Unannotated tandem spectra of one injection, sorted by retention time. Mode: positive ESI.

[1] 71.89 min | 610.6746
# m/z,Abund
591.9157,100
592.8702,7

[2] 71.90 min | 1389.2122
# m/z,Abund
1371.5244,100
764.8069,63
765.7791,62
784.8649,47
766.9409,41
781.8242,39
783.7229,37
756.9215,36
1221.7250,34
738.0472,34

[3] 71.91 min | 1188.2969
# m/z,Abund
580.6381,100
609.6722,95
608.6685,89
581.6411,89
296.3306,23
352.3932,15
324.3625,9
353.3970,7
591.6611,7
297.3343,7

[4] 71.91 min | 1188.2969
# m/z,Abund
608.7972,100
609.7533,100
580.7649,95
581.7134,85
582.3582,5
610.3931,4

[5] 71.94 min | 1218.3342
# m/z,Abund
609.6723,100
608.6686,49
610.6760,48

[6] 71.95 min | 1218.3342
# m/z,Abund
609.8209,100
608.8425,50
610.7689,50

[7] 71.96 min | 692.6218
# m/z,Abund
675.8403,100
674.9086,28
370.4065,28
371.4499,15
369.3036,9
646.8773,5
673.7850,4

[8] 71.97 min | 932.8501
# m/z,Abund
915.9386,100
633.6835,96
632.6827,76
605.6683,61
631.6873,52
661.7012,47
604.6718,46
603.6317,45
630.7059,30
660.7081,25

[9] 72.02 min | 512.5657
# m/z,Abund
358.3948,100
357.3917,94
356.3876,21

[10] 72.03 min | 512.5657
# m/z,Abund
358.4415,100

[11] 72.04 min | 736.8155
# m/z,Abund
719.9038,100
719.0693,34
680.8594,12
717.8965,7

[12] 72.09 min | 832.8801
# m/z,Abund
798.0082,100
814.9570,31
815.9331,30
779.9879,11
759.0663,8
797.0518,7
508.6617,5
355.2004,4
548.7433,4
566.6950,4

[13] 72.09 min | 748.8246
# m/z,Abund
184.0729,100
748.8306,45
379.2597,33
380.2636,29
109.1008,4
342.3370,4
300.3245,4
95.0853,4
123.1161,3

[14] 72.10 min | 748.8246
# m/z,Abund
748.8136,100
731.8530,51
380.2967,24
379.2605,23
730.7904,20
184.0117,6
364.3412,5
385.2963,4
713.9274,4
342.4008,3

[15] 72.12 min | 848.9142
# m/z,Abund
831.9382,100
575.5938,85
830.9025,81
577.6370,76
549.5742,68
813.9810,45
551.6167,31
603.7601,17
796.0806,16
184.0774,8

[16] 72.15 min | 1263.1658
# m/z,Abund
652.7304,100
638.6615,65
1245.4142,64
653.7407,33
1233.4082,29
680.9003,26
639.8584,17
1136.3289,14
1226.4093,13
1191.7782,12

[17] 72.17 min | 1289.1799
# m/z,Abund
680.7233,100
1271.3319,66
652.7192,54
681.7266,40
653.5835,40
682.8580,29
666.8306,22
678.7579,20
1229.2240,20
1272.1730,17

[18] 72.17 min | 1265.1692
# m/z,Abund
1247.4165,100
638.7877,67
653.7775,32
680.7339,23
1207.3971,23
1205.3737,17
654.5985,17
681.6961,16
652.7014,16
605.8665,15

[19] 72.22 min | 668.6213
# m/z,Abund
370.4264,100
371.4128,86
650.8508,43
369.4502,35
651.7112,15
610.6347,9
649.9994,8
608.5746,8
550.9658,5
578.8305,5

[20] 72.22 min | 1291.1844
# m/z,Abund
680.7408,100
708.8434,27
1273.4779,24
694.9282,13
681.7063,12
638.5950,8
1274.3368,8
1231.3043,8
682.6554,7
666.8116,7

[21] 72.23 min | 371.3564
# m/z,Abund
245.2429,100
244.2048,88
259.2459,86
289.2789,73
261.2762,60
288.2913,57
234.2235,56
162.2016,54
260.2533,54
258.2442,52

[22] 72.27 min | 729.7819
# m/z,Abund
711.8826,100
519.5944,16
561.6891,15
631.7618,13
533.6514,13
477.4770,12
603.7513,12
659.8344,12
673.8131,11
645.7894,11

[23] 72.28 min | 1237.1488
# m/z,Abund
1219.3466,100
1177.3442,39
610.7650,28
1179.2999,24
1201.3798,21
1008.9944,15
1149.3507,13
563.7467,12
652.7041,12
1175.2977,12

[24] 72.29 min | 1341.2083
# m/z,Abund
1323.5719,100
737.7559,72
734.7850,62
736.8035,57
738.8063,56
765.8553,40
764.8693,38
714.8177,38
706.7451,36
1281.4579,33

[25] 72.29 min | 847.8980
# m/z,Abund
184.0730,100
185.0768,12
217.1218,6
829.8898,3

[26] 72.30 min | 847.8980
# m/z,Abund
829.9296,100
830.9529,62
812.9753,38
184.0638,23
787.7854,14
811.9302,12
791.9338,10
548.6664,9
662.8498,8
576.7902,8

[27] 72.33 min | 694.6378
# m/z,Abund
370.3849,100
371.3796,73
677.7741,44
369.3822,42
357.3914,29
676.7548,26
356.3976,23
630.8848,11
327.2857,8
676.0746,6

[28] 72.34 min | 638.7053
# m/z,Abund
638.7098,100
619.9673,33
620.9012,3

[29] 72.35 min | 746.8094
# m/z,Abund
729.8955,100
728.9077,69
605.6392,66
340.3991,26
184.0399,23
284.2968,20
711.9410,15
648.8519,7
710.8395,7
368.4120,6

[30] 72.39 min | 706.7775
# m/z,Abund
706.7807,100
356.3879,60
184.0729,43
352.3932,15
338.3774,10
688.7730,6
323.3303,5
351.3609,4
97.1010,3
111.1165,2

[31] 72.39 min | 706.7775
# m/z,Abund
689.8480,100
688.9425,59
356.4001,59
183.9735,9
552.6833,8
688.0381,7
660.8344,6
671.7607,4
618.8055,3

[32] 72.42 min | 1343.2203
# m/z,Abund
736.6351,100
708.6053,32
734.6136,13
1157.7886,7
1268.2957,6
790.8668,6
722.6176,5
918.2365,4
617.6268,4
1293.6920,4

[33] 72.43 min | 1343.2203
# m/z,Abund
736.7429,100
708.7408,27
707.9748,14
706.8444,12
792.1162,11
734.8513,10
1325.3695,8
791.0479,7
722.7242,5
737.8043,5

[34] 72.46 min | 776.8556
# m/z,Abund
759.9583,100
759.1560,39
758.3644,8
370.4223,3

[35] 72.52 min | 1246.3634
# m/z,Abund
609.6730,100
637.7047,99
638.7078,53
608.6693,51
636.7006,49
610.6766,46
352.3930,3

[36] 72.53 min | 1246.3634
# m/z,Abund
637.8854,100
609.8271,93
638.8364,53
636.9123,49
608.8444,49
610.8000,42

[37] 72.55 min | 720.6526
# m/z,Abund
184.0730,100
356.3873,21
300.3253,18
338.3778,14
590.6273,7
579.5234,6
370.3572,6
352.2349,5
328.3592,5
109.1010,5

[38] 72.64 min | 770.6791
# m/z,Abund
639.8048,100
638.8480,93
752.9264,33
369.3702,29
637.8395,29
753.8104,17
751.9869,13
629.7036,13
640.7125,3
636.8635,3

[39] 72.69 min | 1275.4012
# m/z,Abund
638.7075,100
637.7044,100
636.7001,33
639.7109,33

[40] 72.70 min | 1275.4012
# m/z,Abund
638.8432,100
637.8812,99
639.8601,35
636.8702,33

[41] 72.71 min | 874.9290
# m/z,Abund
184.0730,100
185.0768,18
856.9213,8
130.0860,7
186.0772,5
575.5026,5
123.1168,4
109.1013,4
95.0851,4

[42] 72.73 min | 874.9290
# m/z,Abund
840.0356,100
857.0867,39
858.0221,37
575.6937,10
822.0222,9
601.5896,9
577.7444,8
801.1165,7
550.7272,6
839.0363,6

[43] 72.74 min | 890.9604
# m/z,Abund
872.9292,100
874.0229,96
856.0762,60
591.6541,37
622.7776,18
605.6389,15
594.7280,15
589.6292,15
838.0428,14
603.6372,13

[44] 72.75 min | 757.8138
# m/z,Abund
739.8698,100
503.1874,14
389.2012,14
281.1521,14
701.8578,11
603.8009,11
547.7646,11
631.7807,11
575.6963,10
673.8290,10

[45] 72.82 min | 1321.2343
# m/z,Abund
694.6664,100
1303.4269,81
736.9443,45
737.7371,43
1261.3884,34
708.7981,23
738.9686,21
709.8032,21
680.7655,19
1304.5609,18

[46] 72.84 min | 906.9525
# m/z,Abund
605.6661,100
607.6766,44
633.6964,25
889.0775,16
889.9780,15
579.6143,14
577.7039,14
635.7911,10
606.6782,8
872.0826,6

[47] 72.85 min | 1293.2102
# m/z,Abund
1275.4739,100
709.8109,43
1041.9480,39
681.7728,37
1233.3346,35
710.8224,30
708.8015,28
666.7274,26
852.9584,21
1065.3889,19

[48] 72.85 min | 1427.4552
# m/z,Abund
791.8741,100
792.8783,76
790.8709,49
637.7052,9
1158.4113,6
556.0365,5
1151.3416,5
1194.2091,5
526.8282,5
793.6912,5

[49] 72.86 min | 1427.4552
# m/z,Abund
792.0292,100
793.0562,63
791.0045,43
778.8625,8
793.9755,6
637.9516,6
821.9159,6
1410.6482,6
636.9041,4
820.9479,4

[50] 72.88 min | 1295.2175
# m/z,Abund
1277.4972,100
1105.4724,65
692.6441,55
1042.9219,51
664.6453,43
1043.7684,42
736.8315,40
1235.4098,40
1249.6932,39
680.8458,37

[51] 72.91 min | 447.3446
# m/z,Abund
289.1239,100
141.0739,56
307.2993,27
85.0857,10
431.2152,9
149.0445,4

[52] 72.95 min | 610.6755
# m/z,Abund
610.6823,100
591.9522,33
592.9604,2

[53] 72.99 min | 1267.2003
# m/z,Abund
1249.4424,100
640.7248,23
639.7520,22
680.7996,21
638.7996,20
1207.5834,19
1235.4537,16
1221.3247,15
1231.5988,14
666.8043,12

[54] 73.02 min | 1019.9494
# m/z,Abund
369.3740,100
651.7258,67
1002.1974,49
737.8553,45
689.8532,25
731.7753,24
649.7623,23
697.8969,19
743.8755,17
964.0056,15

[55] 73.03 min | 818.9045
# m/z,Abund
818.9044,100
562.6287,6
800.8955,3
534.5972,2
563.6315,2
801.8993,2
506.5655,2
590.6603,2
535.6002,1
591.6631,1

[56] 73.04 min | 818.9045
# m/z,Abund
801.2012,100
562.8716,46
802.2050,17
534.8170,16
590.9113,16
506.7913,14

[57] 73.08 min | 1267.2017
# m/z,Abund
1251.3770,100
680.7997,51
708.7778,41
666.7565,29
1209.3320,25
1252.2777,20
694.8237,14
692.7031,12
1237.6656,11
736.8335,10

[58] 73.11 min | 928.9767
# m/z,Abund
912.0955,100
913.0707,93
894.0269,20
911.2694,16
895.1265,16
870.0123,8
873.9915,7
884.1991,6
630.7663,6
606.7203,5

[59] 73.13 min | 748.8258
# m/z,Abund
748.8272,100
184.0728,98
300.3248,12
356.3885,10
272.2935,9
730.8099,6
111.1165,6
97.1010,5
125.1318,4
268.3011,4

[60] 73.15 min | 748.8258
# m/z,Abund
731.8695,100
730.8258,51
364.3173,14
184.0188,9
356.4222,7
370.4179,7
369.3249,6
552.6757,4
702.8077,4
607.7103,4

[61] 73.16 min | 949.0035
# m/z,Abund
647.7091,100
649.7338,88
675.7281,62
677.7632,51
661.7436,29
931.9972,23
689.7643,22
563.5795,19
663.7521,18
551.6022,17

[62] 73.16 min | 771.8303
# m/z,Abund
754.9503,100
745.0424,26
518.7429,24
753.9974,23
504.6558,19
755.8494,18
308.3668,18
369.3594,15
746.0708,15
702.9567,13

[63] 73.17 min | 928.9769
# m/z,Abund
912.0560,100
911.0952,77
894.0875,17
873.0662,10
910.1155,8
893.1155,6
871.0728,6
897.1996,5
883.1450,5
868.9917,5

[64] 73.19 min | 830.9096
# m/z,Abund
813.0190,100
814.0070,81
795.9999,36
732.9707,25
689.8101,16
773.0416,13
184.0210,12
795.0037,11
798.9661,10
789.0742,10

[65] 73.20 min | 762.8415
# m/z,Abund
762.8433,100
184.0729,91
185.0766,11
300.3255,8
356.3874,5
186.0773,5
506.5651,4
744.8322,4

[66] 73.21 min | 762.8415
# m/z,Abund
744.9983,100
745.9597,99
184.0982,59
577.6530,21
608.7605,16
717.0399,15
590.8113,14
702.9274,12
506.4745,12
185.0633,11

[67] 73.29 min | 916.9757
# m/z,Abund
882.0715,100
899.1152,40
900.0593,26
864.1068,9
881.0300,8
898.2987,6
592.7225,5
843.0981,5
883.0226,3

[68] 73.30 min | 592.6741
# m/z,Abund
592.6741,100
310.3104,1

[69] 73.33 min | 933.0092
# m/z,Abund
916.0840,100
898.1024,56
915.1342,53
605.6465,43
633.6789,35
659.7867,22
577.6149,21
880.0779,15
914.1538,14
687.7657,14

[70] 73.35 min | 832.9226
# m/z,Abund
816.0208,100
815.0356,89
576.7770,12
798.0836,9
355.0694,9
590.8729,9
520.6835,9

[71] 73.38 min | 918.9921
# m/z,Abund
884.0989,100
902.0675,67
901.1052,25
866.0551,13
594.8544,8
883.2305,7
900.1860,7
650.8387,4
845.1136,3

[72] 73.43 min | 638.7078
# m/z,Abund
619.9707,100
620.9188,9

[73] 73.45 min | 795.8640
# m/z,Abund
664.7314,100
132.1381,16
352.3930,14
646.7206,6

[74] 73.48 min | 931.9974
# m/z,Abund
915.0521,100
914.0928,73
897.0911,59
913.2246,16
896.0569,11
632.7111,10
879.1910,9
872.0797,9
875.9330,8
631.7061,7

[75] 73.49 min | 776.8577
# m/z,Abund
776.8577,100
300.3256,26
272.2945,13
296.3308,6
758.8484,4
184.0730,3
268.2997,3
282.3152,3
356.3875,2
216.2316,1

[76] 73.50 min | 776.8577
# m/z,Abund
759.9507,100
758.9675,45
272.3174,13
356.4204,6
296.3418,5
392.3848,3

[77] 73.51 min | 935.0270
# m/z,Abund
917.1548,100
900.1080,11
899.1185,9
918.1230,8
916.1279,5
661.7971,5
880.0570,5

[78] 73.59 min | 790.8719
# m/z,Abund
773.9745,100
592.7561,39
773.0249,35
605.6935,33
534.7332,8
772.3589,8
184.0699,6
649.7633,5
552.6646,3
535.7369,3

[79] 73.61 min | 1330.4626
# m/z,Abund
665.7358,100
666.7392,50
664.7316,49
352.3934,23
353.3967,17
647.7253,9
648.7285,4
646.7217,4
354.4000,3

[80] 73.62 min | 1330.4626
# m/z,Abund
665.8990,100
664.9572,50
666.8420,45

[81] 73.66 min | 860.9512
# m/z,Abund
844.0101,100
842.9452,40
650.8087,7
370.3970,4

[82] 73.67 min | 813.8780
# m/z,Abund
795.9644,100
184.0543,16
757.9672,15
715.9856,12
631.7867,12
729.9766,11
645.8956,10
589.8532,10
519.7499,10
687.8357,10

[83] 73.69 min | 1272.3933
# m/z,Abund
664.7313,100
608.6689,94
352.3930,32
636.7001,15
296.3305,10
646.7205,8
590.6591,7
356.3878,4

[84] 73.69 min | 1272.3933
# m/z,Abund
664.8324,100
608.7802,82
636.8083,14

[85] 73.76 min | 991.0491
# m/z,Abund
97.1010,100
972.9869,76
109.1017,73
121.1007,63
95.0847,61
220.1318,57
204.1008,46
288.1544,40
457.7781,40
574.5005,39

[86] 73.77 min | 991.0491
# m/z,Abund
689.8823,100
717.7693,87
579.6625,79
973.1057,76
691.7525,47
974.0336,46
592.7968,38
605.6724,29
926.2292,25
703.8304,22

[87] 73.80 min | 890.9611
# m/z,Abund
874.0966,100
873.1484,19
856.0885,5
872.2238,3

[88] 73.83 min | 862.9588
# m/z,Abund
184.0729,100
171.1121,98
844.9291,69
203.1372,61
124.1121,46
843.9429,32
282.3177,31
356.3873,30
310.3434,25
470.9862,24

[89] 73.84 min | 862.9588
# m/z,Abund
846.0361,100
845.1067,40
844.1240,19
802.8430,4
563.6283,3

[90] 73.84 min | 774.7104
# m/z,Abund
184.0731,100
492.5488,6
123.1169,4
97.1012,4
508.5424,4
109.1013,3
730.8124,3

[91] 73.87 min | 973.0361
# m/z,Abund
955.2153,100
956.1556,96
938.1860,52
954.3297,21
937.1083,14
664.9392,11
920.1787,6
915.1248,6
676.9260,6
941.1187,5

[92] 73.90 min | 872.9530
# m/z,Abund
856.0690,100
855.0657,88
838.0656,29
774.9258,24
184.0511,20
815.1331,11
854.2797,11
836.9839,11
817.1115,9
831.0697,6

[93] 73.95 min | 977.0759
# m/z,Abund
959.1599,100
941.1609,10
942.1592,10
960.1674,6
705.8312,4
922.0107,4
703.7925,3
677.7705,3

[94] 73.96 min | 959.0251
# m/z,Abund
924.1191,100
942.1411,30
941.1940,14
906.1339,11
885.1316,4
940.2244,4

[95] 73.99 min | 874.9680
# m/z,Abund
858.1241,100
857.1743,67
562.8037,10
575.6846,10
856.1846,9
840.0966,8
590.7799,7
618.8011,6
601.6738,5

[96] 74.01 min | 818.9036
# m/z,Abund
802.0513,100
801.0231,34
562.7885,6
773.1052,3

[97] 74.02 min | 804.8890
# m/z,Abund
804.8889,100
300.3259,37
296.3311,8
786.8780,4
282.3154,4
272.2947,3
328.3572,2
301.3293,2
356.3886,2
184.0731,1

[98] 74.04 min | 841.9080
# m/z,Abund
824.0128,100
757.9764,14
715.9055,13
673.8611,11
729.9310,10
786.0714,10
687.7982,10
603.7584,9
505.7304,9
631.7875,9

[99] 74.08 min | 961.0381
# m/z,Abund
926.0785,100
944.1560,73
943.5022,24
908.2161,11
942.4204,4
687.7462,4
605.7655,4
633.6487,4
661.6737,3

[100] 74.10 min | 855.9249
# m/z,Abund
838.0406,100
799.9968,14
673.8777,13
701.8643,12
730.0092,11
687.8810,11
757.9426,11
772.0759,10
631.8026,10
575.7515,10

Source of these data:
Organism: Homo sapiens
Instrument: LTQ Orbitrap Velos
Sample: method: lipidomics LC-MS/MS, HSST3 column, positive mode; treatment: mock infection (control); material: primary lung fibroblasts; time: 36 h
Project: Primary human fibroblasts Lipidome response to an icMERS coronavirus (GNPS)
